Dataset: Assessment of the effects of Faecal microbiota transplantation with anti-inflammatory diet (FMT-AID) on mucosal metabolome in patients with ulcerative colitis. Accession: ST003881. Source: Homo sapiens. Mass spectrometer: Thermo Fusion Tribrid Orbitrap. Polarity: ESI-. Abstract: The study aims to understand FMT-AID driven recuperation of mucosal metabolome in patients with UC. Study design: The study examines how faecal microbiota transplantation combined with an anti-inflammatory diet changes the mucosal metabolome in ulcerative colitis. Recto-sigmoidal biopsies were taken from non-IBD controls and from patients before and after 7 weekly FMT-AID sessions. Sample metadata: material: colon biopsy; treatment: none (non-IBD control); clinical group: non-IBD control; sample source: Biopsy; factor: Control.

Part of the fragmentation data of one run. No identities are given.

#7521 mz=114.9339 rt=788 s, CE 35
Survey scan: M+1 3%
mz,intensity
114.9337,86
97.9310,100
90.7349,13
85.7453,15
70.5003,14
57.6340,13
57.3038,13
54.6751,14

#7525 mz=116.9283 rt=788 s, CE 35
mz,intensity
116.9282,87
99.9255,100
73.0292,4
71.0499,2

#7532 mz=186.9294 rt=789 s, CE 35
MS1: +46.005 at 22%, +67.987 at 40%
mz,intensity
180.1137,54
142.9398,89
125.0971,100
118.9267,60
83.0368,57

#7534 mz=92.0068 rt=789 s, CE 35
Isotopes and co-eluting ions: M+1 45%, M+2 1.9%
mz,intensity
83.5491,83
77.2059,87
68.9805,100
61.4863,99
53.1673,97

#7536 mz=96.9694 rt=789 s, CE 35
mz,intensity
79.9571,100
78.9587,15

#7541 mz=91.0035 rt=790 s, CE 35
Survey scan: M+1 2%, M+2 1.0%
mz,intensity
88.3503,88
77.5106,89
77.4523,88
76.7565,88
73.5041,93
62.6450,78
58.0530,96
56.2341,100

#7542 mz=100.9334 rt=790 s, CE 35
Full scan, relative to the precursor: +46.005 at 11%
mz,intensity
100.9333,100
89.6750,81
88.7933,84
57.0342,84
50.7203,75

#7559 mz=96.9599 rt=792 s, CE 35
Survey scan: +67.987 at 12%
mz,intensity
96.9598,100
79.9571,48
78.9588,7

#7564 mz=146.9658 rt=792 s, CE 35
mz,intensity
102.9317,3
101.0242,2
81.8906,1
61.9880,100
58.9890,1

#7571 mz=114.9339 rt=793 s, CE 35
mz,intensity
114.9338,90
97.9309,100
63.0027,15
59.0137,19

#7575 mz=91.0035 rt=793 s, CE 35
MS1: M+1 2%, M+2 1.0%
mz,intensity
89.0984,89
88.7233,78
78.7078,97
77.8437,78
66.1956,84
58.6739,100
56.4211,86
56.2957,90

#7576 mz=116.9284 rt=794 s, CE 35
mz,intensity
116.9282,85
99.9255,100
73.0292,5

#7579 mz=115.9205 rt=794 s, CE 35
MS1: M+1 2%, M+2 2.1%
mz,intensity
115.9203,71
99.9255,100
97.9311,10

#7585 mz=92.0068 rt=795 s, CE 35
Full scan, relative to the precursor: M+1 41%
mz,intensity
92.0076,100
79.9847,87
78.9381,84
67.6008,90
65.5792,92
57.2247,90

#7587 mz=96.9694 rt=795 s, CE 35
mz,intensity
79.9571,100
78.9587,13

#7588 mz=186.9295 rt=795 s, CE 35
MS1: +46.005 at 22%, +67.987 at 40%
mz,intensity
142.9399,57
125.0969,100
113.0724,46
96.9598,69
81.9407,39
78.9415,37
78.9288,39
61.9882,49
61.9072,40
55.0770,42

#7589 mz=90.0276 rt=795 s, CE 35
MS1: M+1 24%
mz,intensity
90.0275,100
63.6175,29
55.4113,29
54.4155,32
52.5487,25

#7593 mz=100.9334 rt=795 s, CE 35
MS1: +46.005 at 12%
mz,intensity
100.9334,100
98.4594,52
81.2700,57
70.1712,60
66.1843,60
63.6863,59
52.6232,54

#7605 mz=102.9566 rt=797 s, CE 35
mz,intensity
65.0039,34
59.0136,100
57.0343,67

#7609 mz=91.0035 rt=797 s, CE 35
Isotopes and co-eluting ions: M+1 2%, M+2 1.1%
mz,intensity
83.4406,69
61.3303,85
61.0185,100

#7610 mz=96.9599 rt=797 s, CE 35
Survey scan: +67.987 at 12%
mz,intensity
96.9598,100
79.9570,47
78.9587,7

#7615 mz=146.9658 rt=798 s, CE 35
mz,intensity
123.9777,1
123.9728,1
102.9316,2
89.0240,1
88.9760,1
69.0344,1
61.9880,100
61.8948,1

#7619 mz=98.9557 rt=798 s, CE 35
mz,intensity
98.9556,100
81.9529,43
55.0186,4

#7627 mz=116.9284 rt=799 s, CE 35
mz,intensity
116.9282,91
100.9256,2
99.9255,100
73.0293,5
59.0136,1

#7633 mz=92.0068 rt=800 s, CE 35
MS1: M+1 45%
mz,intensity
85.7211,85
83.9349,89
80.3671,100
72.2691,76
70.8719,76
65.9969,70
64.3990,69
63.6133,69
63.0145,73
62.1142,75

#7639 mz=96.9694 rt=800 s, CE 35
mz,intensity
79.9571,100
78.9587,13

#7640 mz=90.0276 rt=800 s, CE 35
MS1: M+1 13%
mz,intensity
90.0275,100
77.9189,23
71.0136,35
70.8956,27
61.9659,23

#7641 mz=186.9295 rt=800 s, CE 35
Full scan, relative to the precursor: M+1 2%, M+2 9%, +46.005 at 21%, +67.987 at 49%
mz,intensity
150.0084,50
149.9995,96
149.9917,92
149.9836,100
149.9751,80
149.9675,86
142.9389,59
126.0787,50
122.0043,53
95.8789,50
65.9681,43

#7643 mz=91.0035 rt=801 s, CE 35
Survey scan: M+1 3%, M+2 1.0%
mz,intensity
74.6216,93
61.5737,100

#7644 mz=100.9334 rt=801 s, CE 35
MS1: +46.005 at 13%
mz,intensity
100.9334,100
83.9305,86

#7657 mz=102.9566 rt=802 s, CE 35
mz,intensity
93.9299,39
59.0136,100
57.0343,72
56.0292,43
50.9096,41

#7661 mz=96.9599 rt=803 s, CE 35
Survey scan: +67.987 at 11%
mz,intensity
96.9598,100
79.9570,46
78.9587,7

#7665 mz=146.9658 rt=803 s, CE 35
mz,intensity
61.9880,100
59.0135,1
58.9587,4

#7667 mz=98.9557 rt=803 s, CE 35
mz,intensity
98.9556,100
81.9528,49
79.9570,4
70.0399,4
55.0186,4

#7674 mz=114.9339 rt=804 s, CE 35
mz,intensity
114.9339,92
97.9310,100
71.0501,16
59.0135,13

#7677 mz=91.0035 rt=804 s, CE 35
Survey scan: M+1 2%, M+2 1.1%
mz,intensity
80.7479,84
64.0434,93
61.2130,93
60.0558,87
59.3416,100
57.0746,96
53.8608,95

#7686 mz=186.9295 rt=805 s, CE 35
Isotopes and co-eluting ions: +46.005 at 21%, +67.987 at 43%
mz,intensity
146.1320,59
142.9393,100
125.0972,61
98.1303,54

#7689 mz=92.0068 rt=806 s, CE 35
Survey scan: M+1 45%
mz,intensity
87.0670,99
78.8878,99
56.8928,100

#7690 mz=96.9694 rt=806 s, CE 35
mz,intensity
79.9571,100
78.9587,14

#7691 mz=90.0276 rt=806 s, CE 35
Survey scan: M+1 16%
mz,intensity
90.0275,100
71.0134,39
62.1821,30

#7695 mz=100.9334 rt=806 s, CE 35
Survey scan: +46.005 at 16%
mz,intensity
100.9335,86
85.8573,100
59.4826,90
57.0343,81
56.3851,79

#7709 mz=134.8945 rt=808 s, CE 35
mz,intensity
134.8941,11
105.1093,2
99.9256,5
94.8921,2
92.0252,5
89.0241,100
77.9939,2
77.9915,3
65.9003,2

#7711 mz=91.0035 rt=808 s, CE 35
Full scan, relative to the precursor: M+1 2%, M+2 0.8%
mz,intensity
83.1748,96
82.2544,84
78.5664,75
77.0910,79
70.9462,80
69.6976,100
56.2473,96
54.2975,76
51.4517,87

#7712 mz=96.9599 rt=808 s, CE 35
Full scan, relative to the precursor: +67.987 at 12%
mz,intensity
96.9598,100
79.9571,47
78.9587,7

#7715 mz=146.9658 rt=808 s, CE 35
mz,intensity
139.9764,1
102.9379,2
102.9319,3
101.0239,1
61.9880,100
59.0135,1

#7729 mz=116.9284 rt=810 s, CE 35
mz,intensity
116.9282,79
99.9255,100
73.0292,6
59.0135,1

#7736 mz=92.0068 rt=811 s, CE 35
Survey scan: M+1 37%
mz,intensity
84.5876,74
81.1174,100
74.6738,93
58.1531,75
54.5692,84
50.2714,86

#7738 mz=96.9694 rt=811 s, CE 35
mz,intensity
79.9570,100
78.9587,15

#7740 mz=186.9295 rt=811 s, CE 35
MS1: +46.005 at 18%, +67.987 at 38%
mz,intensity
142.9396,80
125.0970,100
87.9879,52
61.9420,40

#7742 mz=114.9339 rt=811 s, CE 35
mz,intensity
114.9338,65
110.9803,13
97.9309,100
59.0136,25

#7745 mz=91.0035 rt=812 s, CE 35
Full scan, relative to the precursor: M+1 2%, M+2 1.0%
mz,intensity
81.2523,79
71.9291,89
64.6873,84
61.2879,100
60.8825,81
54.0293,92
50.8183,90

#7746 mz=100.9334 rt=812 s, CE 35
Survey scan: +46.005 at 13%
mz,intensity
83.9309,92
78.1192,95
73.6963,100
72.7769,82
60.8781,80
57.0342,92
50.4124,84

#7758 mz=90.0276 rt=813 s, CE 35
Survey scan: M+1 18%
mz,intensity
90.0274,100
64.7086,29

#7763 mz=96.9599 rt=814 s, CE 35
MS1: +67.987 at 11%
mz,intensity
96.9598,100
79.9571,47
78.9587,6

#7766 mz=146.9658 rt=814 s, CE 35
mz,intensity
102.9318,2
89.0240,1
61.9881,100

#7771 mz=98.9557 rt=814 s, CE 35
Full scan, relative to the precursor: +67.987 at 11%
mz,intensity
98.9556,100
81.9529,61
72.9452,4

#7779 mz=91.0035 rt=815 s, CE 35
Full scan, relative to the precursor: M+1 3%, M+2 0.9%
mz,intensity
78.1535,100
77.2012,88
74.8046,86
68.9250,98
60.3942,88

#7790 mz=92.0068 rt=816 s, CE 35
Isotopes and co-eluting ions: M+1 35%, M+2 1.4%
mz,intensity
72.1042,100

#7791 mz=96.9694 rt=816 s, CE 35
mz,intensity
79.9571,100
78.9587,12

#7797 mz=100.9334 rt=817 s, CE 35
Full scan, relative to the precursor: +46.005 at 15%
mz,intensity
98.7578,82
86.0005,80
85.5365,76
64.2034,81
63.2713,81
59.8544,74
59.3497,83
58.4743,77
57.0343,100
55.5347,78
51.8614,83

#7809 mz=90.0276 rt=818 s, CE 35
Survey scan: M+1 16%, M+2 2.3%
mz,intensity
90.0275,100
87.0087,34
76.8750,27
50.9105,23

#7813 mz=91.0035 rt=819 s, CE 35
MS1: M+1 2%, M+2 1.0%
mz,intensity
65.9078,89
63.5203,100

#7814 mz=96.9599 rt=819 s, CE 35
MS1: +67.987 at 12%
mz,intensity
96.9598,100
79.9571,48
78.9587,6

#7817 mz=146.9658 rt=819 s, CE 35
mz,intensity
102.9317,2
101.0241,2
91.0418,1
61.9880,100
59.0136,1
51.9134,1

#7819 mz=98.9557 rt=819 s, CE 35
mz,intensity
98.9556,100
81.9528,44
70.9078,4

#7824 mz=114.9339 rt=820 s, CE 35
mz,intensity
114.9338,66
105.6101,16
97.9311,100
70.3325,16
67.3114,15
61.7950,16
61.5337,18
58.6907,16
57.0158,20
55.8049,16
54.6372,21
52.4774,15

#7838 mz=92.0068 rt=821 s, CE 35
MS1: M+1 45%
mz,intensity
75.0749,89
71.0497,87
66.6069,91
64.7387,98
64.1044,100
57.2742,83
50.4472,94

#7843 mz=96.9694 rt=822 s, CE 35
mz,intensity
79.9571,100
78.9587,14

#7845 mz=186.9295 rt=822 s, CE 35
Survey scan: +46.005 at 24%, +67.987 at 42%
mz,intensity
173.9016,37
150.0097,45
150.0017,55
149.9941,77
149.9865,100
149.9786,70
149.9710,53
142.9395,62
125.0972,45
78.0694,39

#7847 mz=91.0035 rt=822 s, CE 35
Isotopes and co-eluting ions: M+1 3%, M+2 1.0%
mz,intensity
91.0070,100
80.0154,86
55.5598,95
53.8895,90

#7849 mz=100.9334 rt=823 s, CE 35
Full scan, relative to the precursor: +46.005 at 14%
mz,intensity
73.9882,77
69.6539,100
64.4040,91
61.6205,79
60.8562,87
52.1474,80
51.5977,76

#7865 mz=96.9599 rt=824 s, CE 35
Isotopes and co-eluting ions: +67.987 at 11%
mz,intensity
96.9598,100
79.9571,47
78.9587,6

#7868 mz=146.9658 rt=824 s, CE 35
mz,intensity
102.9318,3
101.0240,1
98.8723,1
89.0242,1
75.0760,1
61.9880,100

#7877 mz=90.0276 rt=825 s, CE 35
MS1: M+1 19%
mz,intensity
90.0274,100
71.0135,41
54.9257,27

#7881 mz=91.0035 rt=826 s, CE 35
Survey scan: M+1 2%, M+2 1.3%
mz,intensity
86.8144,84
83.0313,100
58.3892,70
53.9183,81

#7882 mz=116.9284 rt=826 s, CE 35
mz,intensity
116.9282,80
99.9255,100
73.0292,7
71.0499,2
59.0136,1

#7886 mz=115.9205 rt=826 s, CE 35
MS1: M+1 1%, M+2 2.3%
mz,intensity
115.9204,73
99.9254,100
97.9312,15
96.0707,14
74.0245,16

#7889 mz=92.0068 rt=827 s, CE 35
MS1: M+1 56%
mz,intensity
83.6197,74
81.3913,85
79.1430,88
71.8917,100
65.9566,68
50.7265,89

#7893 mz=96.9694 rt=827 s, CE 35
mz,intensity
79.9571,100
78.9588,12

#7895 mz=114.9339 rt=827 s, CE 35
mz,intensity
114.9338,78
97.9310,100
85.0596,16
62.0714,17
61.9802,17
59.0135,25
56.9594,18
52.0627,18

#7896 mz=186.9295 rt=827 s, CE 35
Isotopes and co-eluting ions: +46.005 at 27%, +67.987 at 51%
mz,intensity
149.9957,73
149.9878,100
149.9804,84
149.9724,63
149.9650,52
142.9398,69
125.0967,43
104.1090,41
76.9698,40
72.9154,37

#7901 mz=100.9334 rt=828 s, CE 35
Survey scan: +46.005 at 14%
mz,intensity
92.8950,100
59.0660,87
56.9160,92

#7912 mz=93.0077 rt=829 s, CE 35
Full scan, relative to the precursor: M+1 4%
mz,intensity
90.8128,89
86.2370,83
63.1144,89
62.3596,69
60.0392,82
60.0139,100
59.3517,78
56.3706,75
50.1796,87

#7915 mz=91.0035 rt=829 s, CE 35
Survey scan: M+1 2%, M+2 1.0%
mz,intensity
80.4644,84
77.0680,87
73.9543,82
72.1780,85
66.9943,100

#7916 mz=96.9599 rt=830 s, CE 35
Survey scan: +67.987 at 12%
mz,intensity
96.9598,100
79.9570,47
78.9587,6

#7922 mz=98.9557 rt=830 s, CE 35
mz,intensity
98.9556,100
81.9612,7
81.9528,45
79.9572,3
55.0186,3

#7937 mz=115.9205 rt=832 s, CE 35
mz,intensity
115.9206,69
99.9255,100
97.9309,18
72.0454,16
60.9885,12
55.0774,13

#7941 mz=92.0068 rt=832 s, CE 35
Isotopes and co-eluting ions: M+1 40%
mz,intensity
73.2877,78
64.7709,82
64.7684,100
61.4391,80
51.8161,79

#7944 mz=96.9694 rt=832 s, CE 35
mz,intensity
79.9571,100
78.9587,11

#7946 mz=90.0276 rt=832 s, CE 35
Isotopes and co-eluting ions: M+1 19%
mz,intensity
90.0275,100
80.7181,28
79.5774,26
76.3623,29
73.3798,27
56.9022,32

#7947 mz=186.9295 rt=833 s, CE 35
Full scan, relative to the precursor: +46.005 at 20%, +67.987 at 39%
mz,intensity
149.9887,100
125.0970,69
96.9695,71
73.9385,46
53.9337,42
